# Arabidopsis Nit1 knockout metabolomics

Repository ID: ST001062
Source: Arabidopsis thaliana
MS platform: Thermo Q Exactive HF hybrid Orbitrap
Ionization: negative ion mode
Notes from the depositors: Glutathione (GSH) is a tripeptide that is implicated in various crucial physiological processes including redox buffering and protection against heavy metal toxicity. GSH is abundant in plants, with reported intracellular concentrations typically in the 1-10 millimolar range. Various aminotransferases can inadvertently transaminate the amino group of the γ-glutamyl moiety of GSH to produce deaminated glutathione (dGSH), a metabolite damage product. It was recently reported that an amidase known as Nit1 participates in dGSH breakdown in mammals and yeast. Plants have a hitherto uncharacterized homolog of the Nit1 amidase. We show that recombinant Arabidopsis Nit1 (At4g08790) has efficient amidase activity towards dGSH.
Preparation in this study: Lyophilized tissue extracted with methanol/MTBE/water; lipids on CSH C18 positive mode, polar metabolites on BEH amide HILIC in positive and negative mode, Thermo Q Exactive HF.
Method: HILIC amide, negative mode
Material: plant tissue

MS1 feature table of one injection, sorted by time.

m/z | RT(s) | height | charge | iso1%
61.395 | 155 | 1.7e6 | - | -
62.588 | 155 | 1.6e6 | - | -
100.932 | 156 | 7.0e5 | - | -
286.897 | 156 | 4.8e5 | - | -
362.073 | 156 | 2.1e6 | - | -
195.052 | 156 | 1.6e6 | - | -
420.152 | 156 | 1.3e6 | - | -
116.927 | 157 | 6.8e5 | - | -
110.974 | 157 | 2.7e5 | - | -
432.187 | 158 | 1.9e6 | - | -
303.887 | 158 | 1.1e6 | - | -
282.902 | 158 | 6.3e5 | - | -
241.892 | 158 | 2.9e5 | - | -
62.388 | 159 | 2.7e5 | - | -
149.912 | 160 | 2.6e5 | - | -
61.590 | 162 | 2.6e5 | - | -
62.562 | 162 | 2.6e5 | - | -
362.073 | 165 | 1.5e6 | - | -
420.151 | 165 | 7.3e5 | - | -
110.974 | 165 | 2.8e5 | - | -
448.183 | 165 | 3.4e6 | - | -
269.907 | 165 | 1.7e6 | - | -
396.105 | 165 | 1.1e6 | - | -
446.167 | 165 | 1.1e6 | - | -
324.057 | 165 | 9.4e5 | - | -
282.902 | 165 | 8.6e5 | - | -
162.913 | 165 | 8.4e5 | - | -
197.906 | 165 | 2.7e5 | - | -
241.911 | 166 | 2.2e6 | - | -
240.902 | 166 | 1.6e6 | - | -
164.937 | 166 | 5.8e5 | - | -
173.925 | 166 | 2.4e5 | - | -
265.912 | 166 | 1.3e6 | - | -
239.903 | 166 | 9.0e5 | - | -
128.034 | 167 | 2.4e6 | - | -
62.588 | 169 | 1.5e6 | - | -
263.016 | 170 | 1.1e6 | - | -
247.892 | 170 | 5.6e5 | - | -
286.897 | 170 | 3.2e5 | - | -
61.590 | 170 | 2.8e5 | - | -
415.049 | 170 | 3.1e6 | 1 | 24
115.920 | 170 | 3.4e5 | - | -
352.053 | 170 | 3.1e5 | - | -
188.903 | 171 | 9.1e5 | - | -
103.919 | 171 | 8.2e5 | - | -
164.937 | 171 | 6.8e5 | - | -
200.019 | 172 | 2.7e5 | - | -
61.420 | 174 | 3.2e5 | - | -
345.046 | 175 | 6.1e5 | - | -
61.395 | 176 | 1.8e6 | - | -
385.114 | 176 | 2.7e6 | - | -
112.027 | 176 | 1.4e6 | - | -
362.073 | 176 | 1.4e6 | - | -
213.916 | 176 | 1.0e6 | - | -
112.030 | 176 | 8.1e5 | - | -
464.105 | 176 | 2.9e5 | - | -
241.911 | 177 | 2.0e6 | - | -
269.907 | 177 | 1.3e6 | - | -
103.919 | 177 | 8.3e5 | - | -
448.094 | 178 | 6.7e5 | - | -
162.913 | 178 | 3.2e5 | - | -
61.421 | 179 | 3.4e5 | - | -
62.388 | 179 | 3.2e5 | - | -
159.886 | 179 | 3.2e5 | - | -
61.590 | 180 | 5.2e5 | - | -
62.588 | 181 | 2.1e6 | - | -
282.902 | 181 | 3.3e5 | - | -
362.073 | 181 | 1.2e6 | - | -
182.045 | 181 | 3.2e5 | - | -
112.046 | 185 | 2.5e5 | - | -
61.395 | 187 | 2.1e6 | - | -
103.919 | 187 | 1.0e6 | - | -
451.202 | 189 | 9.3e5 | - | -
164.937 | 189 | 7.5e5 | - | -
254.015 | 189 | 3.5e5 | - | -
241.911 | 189 | 2.8e6 | - | -
240.036 | 189 | 1.6e6 | - | -
203.019 | 189 | 1.5e6 | - | -
269.907 | 189 | 1.5e6 | - | -
188.903 | 189 | 8.0e5 | - | -
211.024 | 191 | 2.3e6 | - | -
464.177 | 191 | 5.4e5 | - | -
61.395 | 191 | 2.3e6 | - | -
62.387 | 191 | 5.9e5 | - | -
61.420 | 191 | 3.6e5 | - | -
241.911 | 193 | 2.7e6 | - | -
213.916 | 193 | 1.6e6 | - | -
103.919 | 193 | 1.1e6 | - | -
254.015 | 193 | 6.5e5 | - | -
149.912 | 193 | 6.0e5 | - | -
470.130 | 193 | 3.3e5 | - | -
415.049 | 193 | 1.6e6 | - | -
303.887 | 193 | 1.2e6 | - | -
282.902 | 193 | 9.8e5 | - | -
200.019 | 193 | 5.7e5 | - | -
162.913 | 193 | 3.6e5 | - | -
446.167 | 193 | 2.9e5 | - | -
193.910 | 194 | 3.3e5 | - | -
124.983 | 196 | 2.9e6 | - | -
263.016 | 196 | 1.1e6 | - | -
241.892 | 196 | 3.8e5 | - | -
263.892 | 196 | 3.4e5 | - | -
115.920 | 196 | 3.1e5 | - | -
62.587 | 196 | 2.2e6 | - | -
62.561 | 196 | 3.3e5 | - | -
247.892 | 197 | 3.3e5 | - | -
334.011 | 198 | 2.8e5 | - | -
231.016 | 199 | 6.8e5 | - | -
61.579 | 200 | 7.6e5 | - | -
212.075 | 201 | 7.8e5 | - | -
247.947 | 201 | 3.6e6 | - | -
175.024 | 201 | 1.7e6 | - | -
269.907 | 201 | 8.8e5 | - | -
62.561 | 201 | 3.3e5 | - | -
334.011 | 202 | 6.7e5 | - | -
385.114 | 202 | 1.2e6 | - | -
408.043 | 202 | 6.5e5 | - | -
62.387 | 202 | 5.3e5 | - | -
248.894 | 202 | 3.0e5 | - | -
103.919 | 203 | 1.9e6 | - | -
416.084 | 203 | 8.1e5 | - | -
112.027 | 203 | 7.9e5 | - | -
345.047 | 203 | 7.4e5 | - | -
242.899 | 203 | 3.0e5 | - | -
241.892 | 204 | 4.0e5 | - | -
62.561 | 205 | 3.4e5 | - | -
61.395 | 207 | 2.3e6 | - | -
62.587 | 207 | 2.3e6 | - | -
239.903 | 207 | 1.4e6 | - | -
61.420 | 207 | 3.8e5 | - | -
223.036 | 207 | 7.7e5 | - | -
61.395 | 208 | 2.3e6 | - | -
241.911 | 209 | 4.0e6 | - | -
124.983 | 209 | 2.9e6 | - | -
303.887 | 209 | 2.4e6 | - | -
213.916 | 209 | 2.1e6 | - | -
186.905 | 209 | 1.6e6 | - | -
282.902 | 209 | 8.9e5 | - | -
116.927 | 210 | 1.2e6 | - | -
188.903 | 210 | 8.9e5 | - | -
62.399 | 210 | 7.3e5 | - | -
263.892 | 210 | 6.6e5 | - | -
62.587 | 210 | 2.2e6 | - | -
197.906 | 210 | 1.1e6 | - | -
164.937 | 210 | 9.5e5 | - | -
276.868 | 210 | 5.4e5 | - | -
193.910 | 211 | 2.9e5 | - | -
199.901 | 211 | 2.9e5 | - | -
265.896 | 213 | 4.1e6 | - | -
295.086 | 213 | 2.3e6 | - | -
240.902 | 213 | 2.2e6 | - | -
289.020 | 213 | 2.1e6 | - | -
61.395 | 213 | 1.9e6 | - | -
269.907 | 213 | 1.9e6 | - | -
297.138 | 213 | 1.8e6 | - | -
175.024 | 213 | 1.5e6 | - | -
426.068 | 213 | 1.2e6 | - | -
265.912 | 213 | 1.2e6 | - | -
162.913 | 213 | 1.0e6 | - | -
256.046 | 213 | 8.9e5 | - | -
247.892 | 213 | 7.4e5 | - | -
149.912 | 213 | 6.5e5 | - | -
281.070 | 213 | 3.6e6 | - | -
815.500 | 213 | 1.9e6 | - | -
397.146 | 213 | 1.2e6 | - | -
464.178 | 213 | 1.1e6 | - | -
451.202 | 213 | 9.5e5 | - | -
200.020 | 213 | 8.5e5 | - | -
270.048 | 213 | 6.8e5 | - | -
115.920 | 213 | 6.7e5 | - | -
248.894 | 213 | 5.4e5 | - | -
509.170 | 213 | 3.7e5 | - | -
264.000 | 213 | 2.5e5 | - | -
263.016 | 213 | 1.5e6 | - | -
134.894 | 213 | 1.3e6 | - | -
115.003 | 213 | 1.2e6 | - | -
248.922 | 213 | 6.2e5 | - | -
422.131 | 213 | 5.4e5 | - | -
182.926 | 213 | 5.4e5 | - | -
743.488 | 213 | 3.8e5 | - | -
133.013 | 213 | 2.6e5 | - | -
214.880 | 214 | 2.1e6 | - | -
117.018 | 214 | 4.2e5 | - | -
100.932 | 214 | 1.6e6 | - | -
144.922 | 214 | 4.8e5 | - | -
168.886 | 214 | 2.9e5 | - | -
129.018 | 215 | 5.3e5 | - | -
132.867 | 216 | 9.4e5 | - | -
153.868 | 216 | 3.2e5 | - | -
741.473 | 216 | 2.7e5 | - | -
258.043 | 216 | 2.7e5 | 1 | 22
385.114 | 216 | 1.7e6 | 1 | 19
385.089 | 216 | 1.6e6 | - | -
199.804 | 216 | 1.1e6 | - | -
142.998 | 216 | 4.7e5 | - | -
323.097 | 216 | 4.2e5 | - | -
100.003 | 218 | 3.2e6 | - | -
322.093 | 218 | 2.4e6 | - | -
221.045 | 218 | 1.2e6 | - | -
386.093 | 218 | 2.7e5 | - | -
